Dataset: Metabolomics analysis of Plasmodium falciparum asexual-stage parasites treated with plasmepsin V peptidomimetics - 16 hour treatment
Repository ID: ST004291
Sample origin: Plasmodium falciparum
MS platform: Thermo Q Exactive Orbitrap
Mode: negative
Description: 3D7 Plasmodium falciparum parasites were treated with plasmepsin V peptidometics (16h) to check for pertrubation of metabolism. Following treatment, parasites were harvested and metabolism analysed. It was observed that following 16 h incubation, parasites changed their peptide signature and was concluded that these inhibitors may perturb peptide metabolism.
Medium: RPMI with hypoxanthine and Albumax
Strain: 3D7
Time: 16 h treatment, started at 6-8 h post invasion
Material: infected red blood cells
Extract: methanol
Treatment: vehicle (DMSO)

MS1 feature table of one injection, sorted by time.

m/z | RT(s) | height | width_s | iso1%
746.755 | 82 | 7.7e4 | 10 | -
817.399 | 82 | 7.1e4 | 7 | -
972.682 | 82 | 5.7e4 | 14 | -
100.996 | 82 | 5.5e4 | 6 | -
504.859 | 82 | 5.1e4 | 6 | -
143.035 | 82 | 5.0e4 | 7 | -
652.791 | 83 | 7.8e4 | 8 | -
141.982 | 83 | 7.5e4 | 5 | -
723.461 | 83 | 6.1e4 | 6 | -
357.907 | 83 | 5.3e4 | 13 | -
694.809 | 83 | 1.1e5 | 23 | -
758.772 | 83 | 9.1e4 | 7 | -
1037.155 | 83 | 6.4e4 | 16 | -
661.453 | 84 | 8.5e4 | 9 | -
730.787 | 84 | 8.2e4 | 15 | -
811.764 | 84 | 7.8e4 | 17 | -
836.753 | 84 | 5.4e4 | 9 | -
970.682 | 85 | 1.3e5 | 6 | -
548.825 | 85 | 8.1e4 | 9 | -
800.773 | 86 | 8.1e4 | 24 | -
557.294 | 86 | 7.0e4 | 15 | -
789.786 | 86 | 5.8e4 | 7 | -
1071.978 | 87 | 6.5e4 | 26 | -
683.821 | 87 | 5.4e4 | 15 | -
732.429 | 88 | 7.6e4 | 10 | -
767.416 | 89 | 2.1e5 | 10 | -
772.247 | 89 | 9.0e4 | 12 | -
122.958 | 89 | 7.7e4 | 12 | -
909.037 | 89 | 7.1e4 | 6 | -
652.816 | 90 | 1.2e5 | 7 | -
719.097 | 90 | 6.5e4 | 23 | -
185.112 | 90 | 5.3e4 | 13 | -
515.850 | 91 | 1.1e5 | 14 | -
250.037 | 91 | 8.1e4 | 5 | -
984.179 | 91 | 7.6e4 | 8 | -
724.774 | 91 | 6.2e4 | 10 | -
188.968 | 92 | 1.1e5 | 7 | -
853.757 | 92 | 8.5e4 | 7 | -
655.290 | 92 | 6.7e4 | 15 | -
119.050 | 93 | 5.9e4 | 8 | -
695.464 | 93 | 5.4e4 | 11 | -
792.246 | 94 | 1.1e5 | 12 | -
188.973 | 94 | 7.7e4 | 18 | -
762.485 | 94 | 6.6e4 | 20 | -
228.976 | 94 | 5.6e4 | 12 | -
206.930 | 94 | 5.2e4 | 10 | -
944.025 | 95 | 1.1e5 | 22 | -
747.790 | 95 | 9.0e4 | 11 | -
100.979 | 95 | 7.8e4 | 12 | -
171.139 | 95 | 7.0e4 | 11 | -
904.765 | 95 | 5.3e4 | 12 | -
122.958 | 96 | 9.0e4 | 11 | -
800.772 | 96 | 9.0e4 | 8 | -
931.194 | 96 | 6.6e4 | 10 | -
580.814 | 96 | 6.6e4 | 12 | -
773.438 | 96 | 6.4e4 | 7 | -
909.710 | 96 | 5.2e4 | 8 | -
1056.654 | 97 | 8.6e4 | 8 | -
168.962 | 97 | 7.4e4 | 17 | -
801.428 | 97 | 5.5e4 | 11 | -
813.736 | 98 | 1.1e5 | 4 | -
817.401 | 98 | 4.7e4 | 8 | -
256.236 | 99 | 7.6e4 | 15 | -
420.877 | 99 | 6.1e4 | 9 | -
103.413 | 99 | 5.1e4 | 35 | -
878.213 | 100 | 5.6e4 | 11 | -
236.105 | 100 | 5.4e4 | 12 | -
860.048 | 101 | 1.4e5 | 7 | -
682.129 | 101 | 6.2e4 | 8 | -
767.749 | 101 | 6.2e4 | 12 | -
838.060 | 102 | 1.4e5 | 14 | -
233.103 | 102 | 9.6e4 | 18 | -
325.904 | 102 | 6.6e4 | 17 | -
1089.637 | 103 | 9.7e4 | 18 | -
379.889 | 103 | 7.6e4 | 8 | -
992.692 | 103 | 6.4e4 | 11 | -
652.815 | 104 | 8.5e4 | 11 | -
122.977 | 104 | 7.5e4 | 9 | -
228.890 | 104 | 6.6e4 | 5 | -
1037.655 | 104 | 6.0e4 | 8 | -
579.276 | 104 | 5.3e4 | 6 | -
188.967 | 105 | 1.0e5 | 9 | -
122.982 | 105 | 9.1e4 | 4 | -
188.907 | 105 | 8.9e4 | 11 | -
228.969 | 105 | 8.6e4 | 9 | -
100.973 | 105 | 6.5e4 | 10 | -
939.707 | 105 | 6.0e4 | 5 | -
122.951 | 105 | 5.9e4 | 4 | -
630.835 | 105 | 5.7e4 | 13 | -
441.891 | 105 | 5.5e4 | 11 | -
206.982 | 105 | 5.4e4 | 5 | -
143.072 | 105 | 5.1e4 | 35 | -
866.720 | 106 | 1.1e5 | 26 | -
758.777 | 106 | 1.1e5 | 23 | -
705.799 | 106 | 9.6e4 | 21 | -
714.818 | 106 | 8.4e4 | 12 | -
451.878 | 106 | 6.9e4 | 7 | -
928.721 | 106 | 6.9e4 | 5 | -
966.014 | 107 | 1.0e5 | 17 | -
898.208 | 107 | 8.3e4 | 4 | -
188.917 | 107 | 8.0e4 | 13 | -
789.783 | 107 | 8.0e4 | 6 | -
228.901 | 107 | 6.0e4 | 13 | -
725.808 | 107 | 5.3e4 | 15 | -
746.754 | 107 | 6.7e4 | 7 | -
817.398 | 107 | 6.0e4 | 9 | -
233.155 | 107 | 5.3e4 | 10 | -
732.427 | 108 | 8.7e4 | 11 | -
227.202 | 108 | 5.7e4 | 7 | -
526.832 | 109 | 2.4e5 | 72 | -
820.780 | 109 | 7.0e4 | 4 | -
717.447 | 109 | 6.2e4 | 13 | -
666.782 | 110 | 1.2e5 | 5 | -
738.115 | 110 | 1.1e5 | 10 | -
864.733 | 110 | 8.4e4 | 14 | -
381.203 | 110 | 7.8e4 | 13 | -
919.702 | 110 | 6.0e4 | 18 | -
334.855 | 110 | 4.9e4 | 12 | -
648.119 | 111 | 1.1e5 | 5 | -
739.262 | 111 | 1.0e5 | 25 | -
294.938 | 111 | 6.5e4 | 17 | -
774.751 | 111 | 6.1e4 | 11 | -
188.911 | 112 | 1.1e5 | 5 | -
508.837 | 112 | 9.8e4 | 25 | -
188.962 | 112 | 9.4e4 | 10 | -
228.894 | 112 | 8.7e4 | 7 | -
125.900 | 112 | 7.4e4 | 5 | -
838.395 | 112 | 6.3e4 | 12 | -
652.791 | 113 | 7.4e4 | 22 | -
312.011 | 113 | 6.5e4 | 12 | -
842.762 | 113 | 6.4e4 | 10 | -
825.229 | 114 | 1.0e5 | 7 | -
724.774 | 114 | 9.7e4 | 11 | -
206.047 | 114 | 7.3e4 | 5 | -
235.170 | 114 | 6.1e4 | 15 | -
1049.988 | 115 | 6.8e4 | 28 | -
906.738 | 115 | 6.1e4 | 9 | -
886.726 | 116 | 1.4e5 | 7 | -
123.902 | 116 | 1.2e5 | 31 | -
122.958 | 116 | 9.9e4 | 19 | -
825.062 | 116 | 7.4e4 | 5 | -
143.035 | 116 | 7.1e4 | 6 | -
228.908 | 117 | 1.3e5 | 28 | -
683.774 | 117 | 7.0e4 | 10 | -
783.464 | 118 | 7.2e4 | 19 | -
144.111 | 118 | 5.4e4 | 35 | -
939.707 | 119 | 6.1e4 | 13 | -
220.147 | 119 | 5.1e4 | 11 | -
294.938 | 120 | 7.0e4 | 10 | -
1056.651 | 120 | 6.1e4 | 9 | -
992.690 | 120 | 6.0e4 | 8 | -
1003.672 | 121 | 1.0e5 | 34 | -
878.211 | 121 | 7.9e4 | 15 | -
273.925 | 121 | 7.7e4 | 19 | -
103.413 | 121 | 4.8e4 | 21 | -
157.051 | 122 | 6.8e4 | 17 | -
727.781 | 122 | 6.3e4 | 6 | -
1142.620 | 123 | 1.3e5 | 13 | -
655.290 | 123 | 8.6e4 | 7 | -
754.421 | 123 | 8.5e4 | 5 | -
1049.986 | 123 | 6.8e4 | 6 | -
96.970 | 123 | 6.0e4 | 5 | -
875.735 | 123 | 5.8e4 | 4 | -
909.711 | 123 | 5.6e4 | 10 | -
652.816 | 124 | 9.0e4 | 7 | -
842.760 | 124 | 8.1e4 | 5 | -
1015.675 | 124 | 6.5e4 | 10 | -
746.757 | 124 | 6.4e4 | 6 | -
710.121 | 124 | 5.5e4 | 6 | -
168.962 | 125 | 8.7e4 | 10 | -
652.790 | 125 | 8.2e4 | 7 | -
944.025 | 125 | 7.6e4 | 9 | -
130.087 | 125 | 5.4e4 | 12 | -
94.981 | 126 | 2.3e5 | 60 | -
188.968 | 126 | 1.0e5 | 6 | -
228.969 | 126 | 8.6e4 | 8 | -
504.859 | 126 | 8.3e4 | 7 | -
738.114 | 126 | 7.6e4 | 14 | -
122.983 | 126 | 7.3e4 | 10 | -
100.978 | 126 | 7.2e4 | 11 | -
895.370 | 127 | 1.2e5 | 16 | -
188.916 | 127 | 1.1e5 | 10 | -
694.808 | 127 | 1.1e5 | 21 | -
580.315 | 127 | 1.1e5 | 16 | -
228.901 | 127 | 8.7e4 | 11 | -
599.834 | 127 | 8.7e4 | 12 | -
684.111 | 127 | 8.2e4 | 6 | -
236.105 | 127 | 5.3e4 | 57 | -
754.084 | 128 | 2.2e5 | 59 | -
663.807 | 128 | 1.7e5 | 11 | -
760.755 | 128 | 1.3e5 | 20 | -
772.748 | 128 | 6.7e4 | 5 | -
442.863 | 129 | 1.2e5 | 46 | -
727.780 | 129 | 8.9e4 | 11 | -
100.978 | 129 | 6.6e4 | 17 | -
822.753 | 130 | 1.4e5 | 6 | -
141.982 | 130 | 7.8e4 | 10 | -
357.908 | 130 | 5.6e4 | 20 | -
719.264 | 130 | 1.4e5 | 17 | -
813.737 | 130 | 1.1e5 | 14 | -
239.140 | 130 | 8.3e4 | 11 | -
845.733 | 130 | 7.2e4 | 5 | -
803.072 | 130 | 5.7e4 | 10 | -
904.765 | 130 | 5.5e4 | 27 | -
852.722 | 130 | 5.3e4 | 15 | -
811.763 | 131 | 8.8e4 | 7 | -
560.817 | 131 | 6.1e4 | 5 | -
931.193 | 132 | 7.1e4 | 8 | -
212.075 | 132 | 5.5e4 | 17 | -
845.232 | 133 | 1.0e5 | 12 | -
661.453 | 133 | 8.5e4 | 10 | -
1037.657 | 133 | 6.1e4 | 6 | -
122.977 | 134 | 8.7e4 | 18 | -
325.904 | 134 | 6.8e4 | 9 | -
1001.334 | 135 | 1.1e5 | 19 | -
754.419 | 136 | 7.1e4 | 17 | -
294.938 | 136 | 7.0e4 | 5 | -
906.735 | 136 | 5.6e4 | 5 | -
274.926 | 136 | 5.4e4 | 11 | -
185.112 | 137 | 5.9e4 | 8 | -
760.092 | 137 | 4.7e4 | 14 | -
800.773 | 138 | 8.7e4 | 14 | -
773.437 | 138 | 8.2e4 | 13 | -
228.894 | 138 | 8.0e4 | 11 | -
188.971 | 139 | 1.3e5 | 6 | -
228.908 | 139 | 9.9e4 | 8 | -
188.916 | 139 | 9.7e4 | 21 | -
228.975 | 139 | 9.6e4 | 7 | -
420.877 | 139 | 7.6e4 | 17 | -
630.834 | 139 | 6.2e4 | 10 | -
972.685 | 140 | 7.9e4 | 7 | -
928.720 | 140 | 7.8e4 | 12 | -
1037.659 | 140 | 5.8e4 | 4 | -
979.680 | 140 | 5.2e4 | 7 | -
474.314 | 142 | 9.3e4 | 20 | -
1085.309 | 142 | 8.7e4 | 12 | -
707.771 | 143 | 1.6e5 | 27 | -
966.014 | 143 | 1.1e5 | 11 | -
738.115 | 143 | 7.0e4 | 10 | -
732.429 | 143 | 6.8e4 | 8 | -
717.445 | 143 | 6.5e4 | 18 | -
853.751 | 143 | 6.4e4 | 6 | -
739.260 | 144 | 9.8e4 | 8 | -
931.194 | 144 | 7.5e4 | 11 | -
100.993 | 144 | 7.3e4 | 18 | -
143.035 | 144 | 6.7e4 | 6 | -
122.951 | 145 | 9.1e4 | 4 | -
100.973 | 145 | 8.0e4 | 5 | -
610.826 | 146 | 1.3e5 | 14 | -
855.728 | 146 | 1.1e5 | 11 | -
122.957 | 146 | 8.0e4 | 9 | -
652.817 | 146 | 7.4e4 | 7 | -
845.729 | 146 | 7.3e4 | 11 | -
1248.581 | 146 | 6.2e4 | 15 | -
817.398 | 146 | 5.6e4 | 8 | -
694.808 | 147 | 1.1e5 | 8 | -
666.782 | 147 | 9.9e4 | 16 | -
769.773 | 147 | 9.2e4 | 17 | -
188.911 | 147 | 8.1e4 | 5 | -
1107.299 | 147 | 7.2e4 | 10 | -
655.291 | 147 | 7.0e4 | 13 | -
700.483 | 147 | 6.5e4 | 7 | -
878.709 | 147 | 5.7e4 | 9 | -
939.703 | 148 | 9.1e4 | 10 | -
944.023 | 148 | 8.2e4 | 9 | -
579.276 | 148 | 6.0e4 | 30 | -
119.050 | 148 | 5.7e4 | 10 | -
1071.977 | 149 | 7.0e4 | 6 | -
829.422 | 149 | 6.8e4 | 11 | -
130.087 | 149 | 5.5e4 | 6 | -
749.764 | 150 | 1.4e5 | 29 | -
630.835 | 150 | 6.6e4 | 28 | -
250.037 | 150 | 6.5e4 | 8 | -
1142.616 | 151 | 1.3e5 | 19 | -
758.778 | 151 | 1.1e5 | 8 | -
772.747 | 151 | 6.8e4 | 17 | -
979.346 | 151 | 6.4e4 | 7 | -
633.798 | 151 | 5.8e4 | 15 | -
906.738 | 152 | 7.2e4 | 13 | -
400.922 | 152 | 6.3e4 | 10 | -
652.787 | 152 | 9.2e4 | 7 | -
580.813 | 152 | 8.3e4 | 8 | -
547.828 | 152 | 7.2e4 | 6 | -
380.890 | 152 | 5.4e4 | 8 | -
515.850 | 154 | 1.2e5 | 12 | -
122.977 | 154 | 9.5e4 | 14 | -
853.756 | 154 | 6.0e4 | 5 | -
875.737 | 154 | 6.0e4 | 10 | -
508.836 | 155 | 9.0e4 | 12 | -
1056.656 | 155 | 8.3e4 | 8 | -
842.764 | 155 | 5.6e4 | 12 | -
682.126 | 155 | 5.3e4 | 11 | -
526.833 | 156 | 2.5e5 | 33 | -
710.120 | 156 | 7.2e4 | 12 | -
845.730 | 156 | 6.6e4 | 8 | -
919.699 | 157 | 6.0e4 | 11 | -
773.437 | 157 | 6.0e4 | 5 | -
716.790 | 158 | 1.1e5 | 5 | -
652.813 | 158 | 8.6e4 | 3 | -
1116.639 | 158 | 6.6e4 | 7 | -
782.080 | 158 | 6.5e4 | 7 | -
886.728 | 159 | 1.0e5 | 26 | -
878.213 | 159 | 7.1e4 | 8 | -
168.962 | 160 | 7.4e4 | 15 | -
504.860 | 160 | 6.9e4 | 10 | -
495.842 | 161 | 1.2e5 | 20 | -
694.808 | 161 | 1.1e5 | 22 | -
228.888 | 161 | 8.2e4 | 13 | -
1037.155 | 161 | 7.8e4 | 20 | -
928.722 | 161 | 6.9e4 | 18 | -
220.147 | 161 | 5.9e4 | 20 | -
188.968 | 162 | 1.5e5 | 6 | -
228.969 | 162 | 1.1e5 | 6 | -
188.906 | 162 | 1.0e5 | 9 | -
122.982 | 162 | 9.2e4 | 5 | -
485.854 | 162 | 9.2e4 | 16 | -
100.997 | 162 | 8.0e4 | 6 | -
792.244 | 162 | 7.7e4 | 10 | -
256.237 | 162 | 7.7e4 | 21 | -
1071.977 | 162 | 6.4e4 | 13 | -
100.973 | 162 | 6.1e4 | 8 | -
838.061 | 163 | 1.5e5 | 20 | -
666.281 | 163 | 1.1e5 | 12 | -
845.231 | 163 | 1.1e5 | 12 | -
188.917 | 163 | 9.0e4 | 5 | -
228.901 | 163 | 8.1e4 | 27 | -
100.979 | 163 | 6.7e4 | 8 | -
294.959 | 163 | 6.3e4 | 4 | -
700.484 | 163 | 5.3e4 | 34 | -
1107.299 | 163 | 4.8e4 | 12 | -
724.774 | 164 | 1.1e5 | 9 | -
979.346 | 164 | 6.9e4 | 11 | -
206.971 | 164 | 6.8e4 | 9 | -
129.056 | 164 | 5.9e4 | 4 | -
825.061 | 165 | 9.5e4 | 16 | -
1049.989 | 167 | 8.4e4 | 21 | -
767.749 | 167 | 7.8e4 | 20 | -
762.485 | 167 | 5.8e4 | 7 | -
188.973 | 168 | 1.1e5 | 6 | -
652.790 | 168 | 1.0e5 | 26 | -
284.267 | 168 | 7.2e4 | 7 | -
683.772 | 168 | 6.2e4 | 14 | -
682.124 | 168 | 6.0e4 | 8 | -
100.993 | 168 | 5.5e4 | 14 | -
719.766 | 169 | 1.3e5 | 16 | -
188.911 | 169 | 1.2e5 | 6 | -
171.139 | 169 | 1.1e5 | 5 | -
228.894 | 169 | 1.0e5 | 6 | -
228.976 | 169 | 8.6e4 | 6 | -
112.986 | 169 | 7.6e4 | 11 | -
100.974 | 169 | 7.6e4 | 7 | -
752.772 | 169 | 7.0e4 | 6 | -
171.067 | 169 | 5.2e4 | 12 | -
895.371 | 170 | 1.6e5 | 8 | -
686.281 | 170 | 1.4e5 | 26 | -
122.951 | 170 | 7.5e4 | 24 | -
655.291 | 170 | 6.2e4 | 15 | -
1116.639 | 171 | 8.8e4 | 10 | -
295.406 | 172 | 1.5e5 | 25 | -
294.938 | 172 | 7.3e4 | 33 | -
579.276 | 172 | 6.5e4 | 18 | -
739.261 | 173 | 9.7e4 | 6 | -
686.783 | 173 | 8.5e4 | 9 | -
129.056 | 173 | 5.9e4 | 5 | -
730.787 | 174 | 8.8e4 | 12 | -
154.087 | 174 | 7.5e4 | 9 | -
1015.678 | 174 | 7.0e4 | 10 | -
122.957 | 174 | 6.4e4 | 6 | -
951.193 | 174 | 5.9e4 | 7 | -
817.400 | 174 | 5.8e4 | 7 | -
303.909 | 175 | 1.5e5 | 21 | -
535.312 | 175 | 1.1e5 | 35 | -
188.916 | 175 | 1.0e5 | 8 | -
508.837 | 175 | 9.4e4 | 8 | -
100.997 | 175 | 7.2e4 | 7 | -
164.964 | 175 | 6.3e4 | 4 | -
119.050 | 175 | 6.3e4 | 5 | -
100.977 | 175 | 5.9e4 | 5 | -
377.983 | 175 | 5.4e4 | 23 | -
643.798 | 175 | 1.4e5 | 38 | -
1001.334 | 175 | 9.5e4 | 26 | -
792.247 | 175 | 7.9e4 | 14 | -
727.781 | 175 | 7.7e4 | 17 | -
674.799 | 176 | 1.9e5 | 7 | -
860.049 | 176 | 1.7e5 | 11 | -
825.229 | 176 | 1.1e5 | 21 | -
122.982 | 176 | 7.6e4 | 9 | -
122.958 | 177 | 9.7e4 | 16 | -
294.869 | 177 | 8.2e4 | 10 | -
1056.655 | 177 | 7.5e4 | 11 | -
100.979 | 177 | 7.3e4 | 19 | -
206.047 | 177 | 7.2e4 | 8 | -
633.297 | 177 | 7.1e4 | 9 | -
526.831 | 178 | 2.3e5 | 46 | -
873.381 | 178 | 1.5e5 | 23 | -
599.832 | 178 | 8.4e4 | 4 | -
1085.309 | 178 | 7.8e4 | 4 | -
966.013 | 179 | 9.3e4 | 11 | -
739.762 | 179 | 9.3e4 | 6 | -
273.925 | 179 | 8.1e4 | 18 | -
